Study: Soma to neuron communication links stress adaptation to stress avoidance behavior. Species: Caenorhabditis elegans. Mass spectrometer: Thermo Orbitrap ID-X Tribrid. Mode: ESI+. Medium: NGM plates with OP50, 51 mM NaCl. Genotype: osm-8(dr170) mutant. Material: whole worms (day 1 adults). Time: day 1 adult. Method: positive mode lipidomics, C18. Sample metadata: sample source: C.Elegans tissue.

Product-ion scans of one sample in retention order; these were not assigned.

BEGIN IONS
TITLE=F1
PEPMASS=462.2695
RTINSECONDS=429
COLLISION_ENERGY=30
85.9738 38
88.1119 99
101.0592 37
102.1277 100
END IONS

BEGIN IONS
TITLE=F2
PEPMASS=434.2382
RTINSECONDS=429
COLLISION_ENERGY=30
55.0006 42
74.0962 74
88.1118 100
97.0654 54
150.1503 44
210.2246 45
366.4132 43
END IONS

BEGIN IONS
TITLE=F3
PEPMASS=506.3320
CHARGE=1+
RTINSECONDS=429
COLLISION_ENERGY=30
88.1122 100
113.0601 30
214.1884 30
310.7852 26
394.4460 25
436.2427 25
493.8575 28
END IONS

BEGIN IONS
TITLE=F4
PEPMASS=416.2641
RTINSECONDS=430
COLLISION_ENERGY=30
70.2217 38
77.2079 40
88.1119 100
90.4411 42
119.0852 38
135.5570 46
165.2967 40
210.3707 34
END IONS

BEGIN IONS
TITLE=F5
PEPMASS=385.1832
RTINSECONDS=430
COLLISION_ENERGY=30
88.1120 77
109.0645 100
123.0421 59
273.1487 47
358.2661 41
END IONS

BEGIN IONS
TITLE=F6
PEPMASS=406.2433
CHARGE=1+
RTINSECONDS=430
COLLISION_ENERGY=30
50.8062 27
88.1118 100
END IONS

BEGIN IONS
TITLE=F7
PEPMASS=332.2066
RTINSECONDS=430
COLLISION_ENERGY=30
88.1124 100
98.9774 53
169.0847 69
314.8051 61
END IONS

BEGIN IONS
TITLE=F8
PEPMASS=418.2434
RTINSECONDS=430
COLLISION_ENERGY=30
84.9279 26
88.1119 100
99.0444 31
109.0652 35
200.0312 30
217.9378 30
235.1164 28
END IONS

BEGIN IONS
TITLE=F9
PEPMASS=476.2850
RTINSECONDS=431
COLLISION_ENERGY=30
59.0601 70
88.1123 100
99.0438 48
149.9114 48
198.8894 47
204.2385 42
375.7307 42
END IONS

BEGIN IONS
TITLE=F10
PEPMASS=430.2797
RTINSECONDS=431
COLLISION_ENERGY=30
88.1121 100
102.1278 26
206.2072 15
282.1655 17
END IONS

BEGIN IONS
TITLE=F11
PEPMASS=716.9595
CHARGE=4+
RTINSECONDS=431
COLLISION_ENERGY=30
202.1078 75
216.1237 68
275.0897 51
285.1830 77
325.7214 53
567.8662 42
582.9803 48
593.1406 45
639.0574 52
692.2023 56
716.9603 100
740.6626 50
768.4590 78
836.7911 48
1324.7944 56
END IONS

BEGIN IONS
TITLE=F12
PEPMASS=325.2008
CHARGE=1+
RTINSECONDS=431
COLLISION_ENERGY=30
102.0788 100
123.0799 97
233.1302 82
252.9670 89
END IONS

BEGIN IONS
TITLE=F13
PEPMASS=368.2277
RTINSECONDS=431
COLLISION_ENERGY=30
77.5942 98
105.4862 93
124.1207 95
136.7548 100
160.0364 87
END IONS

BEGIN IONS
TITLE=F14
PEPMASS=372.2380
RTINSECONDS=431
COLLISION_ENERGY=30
54.1094 24
68.2901 26
81.4898 26
88.1120 100
207.2470 28
277.0657 24
END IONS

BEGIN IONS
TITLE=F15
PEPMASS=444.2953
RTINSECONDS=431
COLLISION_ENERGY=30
58.4393 23
65.6990 24
80.0092 25
85.5557 29
88.1119 100
103.6762 28
107.3837 27
137.5854 28
177.5099 32
296.4641 26
326.8386 27
END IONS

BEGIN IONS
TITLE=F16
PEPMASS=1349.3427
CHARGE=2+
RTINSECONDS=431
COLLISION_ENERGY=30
202.1071 19
216.1227 54
217.1266 6
284.1859 10
285.1817 19
298.2013 30
367.2604 7
485.2861 10
499.3028 14
568.3643 10
581.3809 11
582.3853 6
768.4722 8
782.4855 9
783.4763 6
817.0115 6
850.5330 5
851.5420 9
958.6016 7
982.5883 6
1051.6438 6
1241.7794 8
1242.2812 8
1266.7485 6
1349.3483 100
2116.2991 8
2399.4915 8
2400.4971 6
END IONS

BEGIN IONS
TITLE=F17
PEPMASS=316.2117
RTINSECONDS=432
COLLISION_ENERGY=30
102.0909 61
316.2139 100
END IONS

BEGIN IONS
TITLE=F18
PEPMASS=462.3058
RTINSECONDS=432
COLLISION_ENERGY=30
59.0602 68
88.1122 100
97.0644 54
99.0443 44
102.1277 45
123.0813 61
265.2859 38
275.1913 42
END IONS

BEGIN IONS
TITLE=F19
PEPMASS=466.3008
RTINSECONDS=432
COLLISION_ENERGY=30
86.9252 12
255.9790 10
309.2782 27
326.3053 30
366.3376 100
END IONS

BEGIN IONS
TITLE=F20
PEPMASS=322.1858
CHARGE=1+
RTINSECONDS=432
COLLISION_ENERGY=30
55.0540 100
73.4139 87
102.8532 96
END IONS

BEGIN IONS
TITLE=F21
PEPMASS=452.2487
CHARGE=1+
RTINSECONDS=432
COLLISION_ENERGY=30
78.9075 86
83.8816 86
88.1122 100
122.9259 97
196.2525 86
END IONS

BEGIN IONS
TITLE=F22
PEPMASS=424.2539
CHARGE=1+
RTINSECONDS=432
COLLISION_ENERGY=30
85.8714 98
88.1124 88
89.0822 100
97.0647 97
286.0178 91
END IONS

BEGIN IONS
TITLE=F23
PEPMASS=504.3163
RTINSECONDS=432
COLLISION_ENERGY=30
59.0604 35
72.0241 29
88.1119 100
157.0845 26
269.1604 33
444.9031 29
END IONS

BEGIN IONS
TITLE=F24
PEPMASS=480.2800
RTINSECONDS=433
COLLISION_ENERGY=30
55.0354 71
88.1123 100
143.8910 90
379.1973 64
END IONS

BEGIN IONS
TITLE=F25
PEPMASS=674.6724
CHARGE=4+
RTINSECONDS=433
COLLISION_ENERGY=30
202.1078 60
216.1232 100
284.1856 45
284.6811 30
285.1831 51
298.2018 36
325.7261 32
369.2817 21
391.7427 48
392.2442 26
426.2672 21
432.7830 47
485.2874 40
533.3318 38
533.8322 28
544.6747 39
550.8622 22
571.1249 24
621.3928 74
621.6473 62
621.8990 23
674.6770 88
982.5809 47
1520.1877 28
END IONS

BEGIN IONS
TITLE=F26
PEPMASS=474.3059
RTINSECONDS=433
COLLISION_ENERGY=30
59.0603 36
88.1120 100
164.0263 37
438.4754 34
END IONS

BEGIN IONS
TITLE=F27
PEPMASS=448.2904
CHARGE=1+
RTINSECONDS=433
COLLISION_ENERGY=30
56.0222 16
83.5696 16
88.1119 100
145.2448 15
END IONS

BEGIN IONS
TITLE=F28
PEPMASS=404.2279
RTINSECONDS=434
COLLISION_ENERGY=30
68.0665 28
88.1120 100
103.0253 27
398.0787 42
END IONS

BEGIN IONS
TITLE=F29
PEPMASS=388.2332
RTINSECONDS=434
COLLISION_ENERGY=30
50.2873 18
88.1119 100
89.4803 19
210.6574 19
304.4000 18
372.8976 15
END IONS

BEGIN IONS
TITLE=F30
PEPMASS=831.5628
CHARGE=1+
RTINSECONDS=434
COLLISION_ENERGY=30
124.9996 4
184.0732 100
185.0765 28
186.0774 17
END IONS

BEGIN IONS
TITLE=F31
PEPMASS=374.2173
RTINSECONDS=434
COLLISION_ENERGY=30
59.5680 32
66.8773 34
73.1329 32
74.0963 55
86.4059 30
88.1118 100
165.4512 29
176.5448 45
223.1023 33
END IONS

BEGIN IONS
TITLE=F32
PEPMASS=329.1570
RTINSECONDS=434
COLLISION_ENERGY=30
78.4166 81
108.7844 77
200.8403 76
329.1529 100
END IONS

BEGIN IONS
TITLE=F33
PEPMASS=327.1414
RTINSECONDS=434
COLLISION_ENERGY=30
73.7912 90
82.1841 91
88.1119 100
123.0795 96
129.1116 83
168.3845 88
END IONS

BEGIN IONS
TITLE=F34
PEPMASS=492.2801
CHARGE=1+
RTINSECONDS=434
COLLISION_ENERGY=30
59.0603 41
88.1119 54
102.1277 100
136.0408 28
333.8887 33
END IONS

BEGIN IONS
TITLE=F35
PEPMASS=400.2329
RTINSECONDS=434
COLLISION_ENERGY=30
88.1120 100
157.0858 55
174.7991 42
232.8229 40
350.2093 45
END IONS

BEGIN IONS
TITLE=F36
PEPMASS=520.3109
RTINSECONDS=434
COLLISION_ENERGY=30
59.0604 56
81.8854 56
88.1122 100
102.1275 65
104.0115 53
126.8401 54
END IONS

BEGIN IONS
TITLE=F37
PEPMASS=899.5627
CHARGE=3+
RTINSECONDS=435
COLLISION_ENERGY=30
202.1080 24
216.1236 58
284.1852 12
284.6831 11
285.1822 31
298.2007 26
325.7243 12
432.7868 17
485.2845 11
499.2981 12
533.3406 19
574.8812 12
768.4717 15
827.8582 14
828.1960 23
828.5188 13
899.5646 100
982.5913 15
983.6353 12
1051.6387 15
1265.7855 23
END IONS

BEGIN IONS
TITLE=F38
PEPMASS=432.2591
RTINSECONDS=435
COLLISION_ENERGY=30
74.0964 36
88.1119 100
102.1275 35
219.0638 35
249.2237 30
367.6613 29
409.8837 33
427.7529 32
END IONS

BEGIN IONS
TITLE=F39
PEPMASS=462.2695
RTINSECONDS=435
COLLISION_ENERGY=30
72.0968 35
88.1121 100
102.1277 49
240.9795 33
283.2641 73
394.2320 42
END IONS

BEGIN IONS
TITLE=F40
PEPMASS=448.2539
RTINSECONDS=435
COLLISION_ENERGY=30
88.1118 100
97.0649 28
212.1433 21
296.9126 21
END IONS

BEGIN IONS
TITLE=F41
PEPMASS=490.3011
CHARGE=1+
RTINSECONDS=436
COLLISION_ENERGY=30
70.5630 25
78.8743 34
83.4967 24
83.8116 26
85.8272 26
88.1120 100
101.6393 28
109.3489 24
126.2026 27
END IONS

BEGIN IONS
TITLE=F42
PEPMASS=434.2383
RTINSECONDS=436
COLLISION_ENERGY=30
88.1119 100
97.0644 61
102.8759 52
333.2585 55
END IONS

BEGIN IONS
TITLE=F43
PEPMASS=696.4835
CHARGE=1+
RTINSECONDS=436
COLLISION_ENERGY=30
73.3052 60
103.9840 53
119.0856 100
483.5765 65
END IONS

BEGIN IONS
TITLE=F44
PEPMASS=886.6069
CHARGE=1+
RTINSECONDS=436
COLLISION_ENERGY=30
177.2046 3
181.1607 3
184.0731 100
633.8836 3
828.5624 5
END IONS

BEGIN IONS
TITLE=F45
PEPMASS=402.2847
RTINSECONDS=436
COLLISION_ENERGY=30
74.0967 33
88.1121 100
222.7675 31
266.2955 31
END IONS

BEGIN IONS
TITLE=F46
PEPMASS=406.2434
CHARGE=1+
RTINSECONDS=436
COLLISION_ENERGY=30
54.5817 76
64.2797 64
68.2088 73
88.1120 100
90.9093 73
101.6484 75
105.2162 69
135.9248 68
141.7719 64
END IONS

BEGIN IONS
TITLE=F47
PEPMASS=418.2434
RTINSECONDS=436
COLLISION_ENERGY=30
65.0216 33
88.1119 100
115.0757 40
118.1160 35
127.0439 36
157.9617 35
298.9164 35
350.0350 36
END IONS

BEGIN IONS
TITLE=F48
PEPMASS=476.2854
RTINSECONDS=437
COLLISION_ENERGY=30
53.9559 100
59.0605 100
152.9180 80
185.7773 91
END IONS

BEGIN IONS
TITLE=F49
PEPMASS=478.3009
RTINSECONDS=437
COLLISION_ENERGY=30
59.0604 25
69.9150 14
88.1120 100
99.0432 18
END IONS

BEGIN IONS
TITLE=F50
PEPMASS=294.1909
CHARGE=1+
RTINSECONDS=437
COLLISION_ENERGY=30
62.0212 83
68.6200 100
69.8079 83
132.4592 94
END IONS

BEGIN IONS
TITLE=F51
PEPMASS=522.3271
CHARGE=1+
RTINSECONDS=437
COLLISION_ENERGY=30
70.2327 53
88.1122 100
102.1272 56
110.0827 53
155.4499 54
END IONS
